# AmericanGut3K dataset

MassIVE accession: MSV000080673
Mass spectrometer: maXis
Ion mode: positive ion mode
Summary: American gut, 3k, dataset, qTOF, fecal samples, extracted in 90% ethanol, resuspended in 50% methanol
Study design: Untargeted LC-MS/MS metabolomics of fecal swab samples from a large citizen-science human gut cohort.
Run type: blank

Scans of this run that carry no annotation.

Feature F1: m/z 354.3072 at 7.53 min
strong (>30%): 331.302
medium (5-30%): 95.015 117.071 147.095 349.317 89.043 335.291 111.101 314.296 203.885 301.272 161.098 313.290 329.831 161.133 129.073 307.272 303.296

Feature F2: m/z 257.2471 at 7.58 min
strong (>30%): 257.249
medium (5-30%): 89.059 139.111 121.103 83.043 97.065 117.090 85.103 125.124 187.167 121.066 137.132 159.129 221.875 153.127 95.084 125.095

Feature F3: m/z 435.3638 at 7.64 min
strong (>30%): 98.983
medium (5-30%): 86.926 103.050 141.127 183.858 159.972 100.987 264.159 330.840 113.131 164.988 296.105 180.980
weak (<5%): 433.228

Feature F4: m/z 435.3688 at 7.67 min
strong (>30%): 98.984
medium (5-30%): 116.995 414.212 197.016 85.099 315.953 433.308
weak (<5%): 157.113 377.216

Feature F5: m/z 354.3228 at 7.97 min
strong (>30%): 331.302
medium (5-30%): 354.321 332.311 313.292 313.319 117.072 131.087 147.086 311.774 111.117 87.027 334.315 107.053 336.304 97.048 313.790 89.041 139.150

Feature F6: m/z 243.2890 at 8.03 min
strong (>30%): 85.100
medium (5-30%): 225.144 86.107 214.804 238.074 186.221 200.858 205.050 183.134

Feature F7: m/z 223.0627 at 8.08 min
strong (>30%): 223.062 200.972 209.008 155.972 207.034
medium (5-30%): 156.980 159.942 102.054 150.045 210.010 190.998 138.970 208.028 191.996

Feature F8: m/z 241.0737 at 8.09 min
strong (>30%): 85.102 223.065 149.054 219.781 152.102 143.107

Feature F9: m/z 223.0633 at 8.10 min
strong (>30%): 223.061 207.032 209.010
medium (5-30%): 155.973 156.979 164.098 177.983 193.003 137.964 138.967 190.992 83.084 132.960 206.999 200.971 210.009 93.035 208.033

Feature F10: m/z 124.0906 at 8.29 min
strong (>30%): 83.065

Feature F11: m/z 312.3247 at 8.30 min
strong (>30%): 312.328
medium (5-30%): 310.308 88.076 89.058 243.135 290.885
weak (<5%): 219.115 221.187

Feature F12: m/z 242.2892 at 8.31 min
strong (>30%): 85.100 209.018
medium (5-30%): 183.138 226.893 181.154

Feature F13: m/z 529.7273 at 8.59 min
strong (>30%): 117.091 175.132 233.174
medium (5-30%): 204.153 146.112 115.078 108.087 87.042 291.220 309.225 157.129 527.406 137.093 100.084 190.897 229.143 291.722 79.062

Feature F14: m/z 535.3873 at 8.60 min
strong (>30%): 282.281 117.090 175.133
medium (5-30%): 281.299 115.075 166.132 331.210 186.129 263.297 225.043 262.191 146.119 317.215 137.114 413.173 389.244 167.216 505.301

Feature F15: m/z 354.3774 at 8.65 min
strong (>30%): 354.376
medium (5-30%): 338.359 327.782 111.118 139.146 231.178 331.918 116.106 338.330 293.069 318.316 311.188

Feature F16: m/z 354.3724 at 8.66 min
strong (>30%): 354.375
medium (5-30%): 284.293 295.185 95.083 285.296 119.083 310.308 327.171 330.810 338.344 133.086 272.211 307.799 122.030 321.225

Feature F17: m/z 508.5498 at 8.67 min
strong (>30%): 508.543
medium (5-30%): 254.247 282.275 87.044 99.081 133.086 135.078 220.890 491.970 117.093 261.090 227.862 411.431 256.261 179.101 283.262 165.065 429.335

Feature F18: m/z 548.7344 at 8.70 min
strong (>30%): 117.090 175.134 146.111
medium (5-30%): 233.178 283.272 204.157 99.079 108.083 232.165 395.031 396.828 496.518 262.192 298.344 166.130 194.063 282.277 371.977

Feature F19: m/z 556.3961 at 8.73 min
strong (>30%): 117.090 175.133 554.432
medium (5-30%): 186.123 244.162 553.350 115.072 87.041 215.144 270.707 291.211 157.099 108.084 177.112 108.868 81.028 166.161 225.042

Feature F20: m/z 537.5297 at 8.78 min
strong (>30%): 282.280
medium (5-30%): 283.285 299.311 175.132 87.045 537.522 281.288 355.067 117.092 265.026 267.998 356.070 327.193 186.127 267.167 442.062 535.352 302.834

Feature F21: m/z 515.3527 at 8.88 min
strong (>30%): 515.358
medium (5-30%): 283.260 98.983 513.407 190.899 125.030 512.522 147.078 309.102 257.068 212.137 512.486 266.027 267.175 281.043 199.129 229.836 232.031

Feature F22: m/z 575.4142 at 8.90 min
strong (>30%): 117.090 215.142
medium (5-30%): 573.364 175.132 575.422 233.172 204.161 429.297 331.230 101.097 109.085 259.847 263.131 146.113 157.103 186.126 302.203 313.036

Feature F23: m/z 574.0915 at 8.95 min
strong (>30%): 117.091 175.131 186.124 244.165 233.175
medium (5-30%): 99.082 571.421 87.043 81.032 135.103 177.118 273.186 349.257 157.100 313.201 291.220 215.147 215.162

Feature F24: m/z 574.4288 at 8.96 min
strong (>30%): 117.090 175.132
medium (5-30%): 572.031 186.123 371.240 233.168 215.145 108.086 99.079 81.031 224.179 157.118 542.329 101.102 447.306 244.164 524.702 563.382

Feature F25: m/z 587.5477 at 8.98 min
strong (>30%): 587.548
medium (5-30%): 558.010 586.044 443.397
weak (<5%): 283.272 531.380 81.028 99.082 556.460 84.046 117.085 393.961 255.189 139.075 553.358 584.539 118.082 290.924

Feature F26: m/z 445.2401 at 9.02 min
strong (>30%): 445.237
medium (5-30%): 443.321 128.156 359.312 342.194 165.089 248.171 348.204 149.050 180.086 361.021 147.061 395.231 311.302 147.111 355.231 162.910 398.020

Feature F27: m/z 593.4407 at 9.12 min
strong (>30%): 117.090 175.132 310.307 186.119
medium (5-30%): 87.043 291.218 215.143 244.178 311.319 234.175 81.030 99.079 545.378 273.186 370.239 563.371 233.170 170.198

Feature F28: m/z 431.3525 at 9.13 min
strong (>30%): 431.356 98.984 167.073 151.074
medium (5-30%): 207.101 165.086 413.338 429.284 116.997 83.092 191.067 265.124 277.170 415.025 217.071 135.077 189.167 203.107

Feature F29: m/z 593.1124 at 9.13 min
strong (>30%): 117.090 175.133 310.307 233.176 87.043 186.122 81.031
medium (5-30%): 99.082 204.152 115.077 146.114 371.240 591.354 309.324 291.220 354.932 327.334 244.167

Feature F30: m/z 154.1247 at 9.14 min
strong (>30%): 154.123
medium (5-30%): 126.092 113.113

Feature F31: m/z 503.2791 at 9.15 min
strong (>30%): 503.279
medium (5-30%): 501.337 501.375 486.284 211.131 105.043 161.134 249.238 346.198 417.244 191.141 175.130 335.221 457.267 487.469 208.910 250.155 233.167

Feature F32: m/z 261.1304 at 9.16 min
strong (>30%): 261.131
medium (5-30%): 138.091 160.122 143.936
weak (<5%): 235.086 259.111

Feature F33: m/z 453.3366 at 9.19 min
strong (>30%): 187.036
medium (5-30%): 175.117 451.220 293.209 231.208 199.152 270.305 135.087 249.134 83.087 389.367 75.045 98.979 175.092 188.040 406.315 284.819 267.166

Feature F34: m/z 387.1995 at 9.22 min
strong (>30%): 387.197 385.255 341.193
medium (5-30%): 339.945 368.349
weak (<5%): 305.281

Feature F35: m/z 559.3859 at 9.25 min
strong (>30%): 559.383
medium (5-30%): 515.321 208.911 536.532 556.514 87.043 186.124 84.033 133.084 508.505 203.127 557.358 342.777 351.176 286.267 504.405 279.272 145.087

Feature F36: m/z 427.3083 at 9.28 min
strong (>30%): 427.307
medium (5-30%): 409.416 401.068 387.204 425.374 177.114 336.323 90.977 323.266 425.287 171.135
weak (<5%): 409.233

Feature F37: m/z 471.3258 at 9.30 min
strong (>30%): 471.330
medium (5-30%): 267.142 443.070 283.182 84.047 251.042 333.153 115.076 188.141 87.046 265.255 423.405 427.259 407.282
weak (<5%): 426.291

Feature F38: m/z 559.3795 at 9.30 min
strong (>30%): 559.388
medium (5-30%): 84.044 515.315 516.327 133.082 556.383 87.041 557.406 185.160 541.832 305.257 205.126 345.168 155.137 203.122 204.130 357.346 502.776

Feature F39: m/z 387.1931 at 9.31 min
strong (>30%): 387.198
medium (5-30%): 385.260 341.187 385.294 265.007 339.335 223.133 157.120 385.343 283.144
weak (<5%): 207.041 265.105 269.107 341.361 203.175 302.257 303.298

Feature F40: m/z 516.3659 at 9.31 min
strong (>30%): 516.359
medium (5-30%): 399.223 260.145 283.287 447.282 98.983 419.344 371.220 475.301 503.113 157.119 191.095 513.354 514.616 470.106 190.900 380.198 435.350

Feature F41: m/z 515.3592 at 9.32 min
strong (>30%): 515.354
medium (5-30%): 512.496 209.197 117.090 222.148 247.996 81.020 160.119 350.183 175.145 221.127 137.134 344.964 117.073
weak (<5%): 79.020 487.326 327.349 382.271

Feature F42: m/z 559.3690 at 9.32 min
strong (>30%): 84.043 81.030 175.132 87.046 557.364 90.962 557.577 200.109 133.098 469.317 556.425 557.413 392.302 556.520 124.083 299.047 329.155 165.088

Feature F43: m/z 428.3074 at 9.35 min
strong (>30%): 428.314 187.080 90.976 425.401
medium (5-30%): 207.104 224.117 264.166 321.800 164.080 176.121 199.127 123.119 425.494 193.086 87.045 113.061 277.295 354.320

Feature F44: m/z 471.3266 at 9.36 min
strong (>30%): 471.326
medium (5-30%): 468.552 469.008 324.186 349.122 155.140 197.088 84.035 216.124 233.169
weak (<5%): 204.126 381.173 402.224 469.340 175.149 466.537 251.042

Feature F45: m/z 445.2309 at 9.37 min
strong (>30%): 445.237 443.334 443.298
medium (5-30%): 399.239 442.228 283.155 397.386 359.027 149.024 341.294 167.050 266.277 298.029 156.187
weak (<5%): 443.227 443.414 162.101 193.186

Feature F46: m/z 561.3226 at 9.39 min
strong (>30%): 561.322 559.380 310.309 282.279
medium (5-30%): 281.295 327.335 516.321 175.136 309.327 178.028 427.265 311.304 401.219 310.271 516.207 283.288 515.326 541.688

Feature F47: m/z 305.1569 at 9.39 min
strong (>30%): 305.156
medium (5-30%): 303.133 85.063 175.074 218.097 249.081

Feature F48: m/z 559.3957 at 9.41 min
strong (>30%): 87.043 175.131 89.060 283.269 84.046 557.500 124.086 168.072 181.125 515.317 557.339 115.073 543.515 310.311 419.230 556.438 323.344 495.286

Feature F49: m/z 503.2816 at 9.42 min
strong (>30%): 503.284
medium (5-30%): 457.277 501.345 343.172 146.112 501.426 173.158 107.089 406.679 444.289 235.119 117.091
weak (<5%): 337.255

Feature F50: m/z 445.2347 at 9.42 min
strong (>30%): 445.239 443.333
medium (5-30%): 400.238 399.229 139.075 299.139 159.119 225.032 442.414 84.041 304.109 443.237 123.078 427.287
weak (<5%): 427.353 298.030 399.198 216.181

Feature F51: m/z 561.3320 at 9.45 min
strong (>30%): 559.380 561.325 310.313 282.280
medium (5-30%): 559.520 281.290 124.085 167.077 130.069 206.148 244.121 515.313 84.042 265.132 457.292 205.125
weak (<5%): 299.307 397.242

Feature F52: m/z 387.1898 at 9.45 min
strong (>30%): 385.255 341.193 299.055
medium (5-30%): 373.935 385.300 149.136 83.047 97.101 282.279 385.164 283.150

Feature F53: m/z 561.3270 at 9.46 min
strong (>30%): 561.321 559.384 282.282 310.309
medium (5-30%): 281.291 515.312 327.332 559.525 137.095 299.306 251.044 229.195
weak (<5%): 308.831 522.551 121.097 228.204 229.955 265.173

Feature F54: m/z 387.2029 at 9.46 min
strong (>30%): 387.198
medium (5-30%): 385.257 341.189 307.938 113.059 191.004 225.040 207.029
weak (<5%): 170.151 385.139

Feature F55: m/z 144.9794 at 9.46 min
strong (>30%): 121.965
medium (5-30%): 144.982 104.043 131.962

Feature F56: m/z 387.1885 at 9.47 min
strong (>30%): 385.258 341.194 385.303 339.346
medium (5-30%): 109.063 158.068 132.104 385.096 161.133 340.329 179.169 261.069 371.223 162.997 275.201 218.103

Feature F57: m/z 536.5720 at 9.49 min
strong (>30%): 282.275 283.283 281.298
medium (5-30%): 533.363 299.299 200.971 407.750 311.290 128.104 144.089 133.087 533.316 98.024 254.890 309.133 491.815 534.531 282.178

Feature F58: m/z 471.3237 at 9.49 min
strong (>30%): 471.330
medium (5-30%): 283.167 181.081 468.428 469.548 360.147 432.999 468.551 469.378 239.298 415.998
weak (<5%): 407.295 454.348 469.285 397.265 451.258 423.276 356.193

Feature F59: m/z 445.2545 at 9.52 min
strong (>30%): 443.330 443.298
medium (5-30%): 399.237 167.064 235.171 415.243 442.290 123.078 296.195 341.194 159.053 277.002 139.912 348.946

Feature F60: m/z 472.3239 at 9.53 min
strong (>30%): 469.416 308.304 219.100 263.270 98.983 111.043 107.080 115.958 307.157 397.245 469.335 85.065 315.209 218.871 350.124 177.202 470.738 155.177
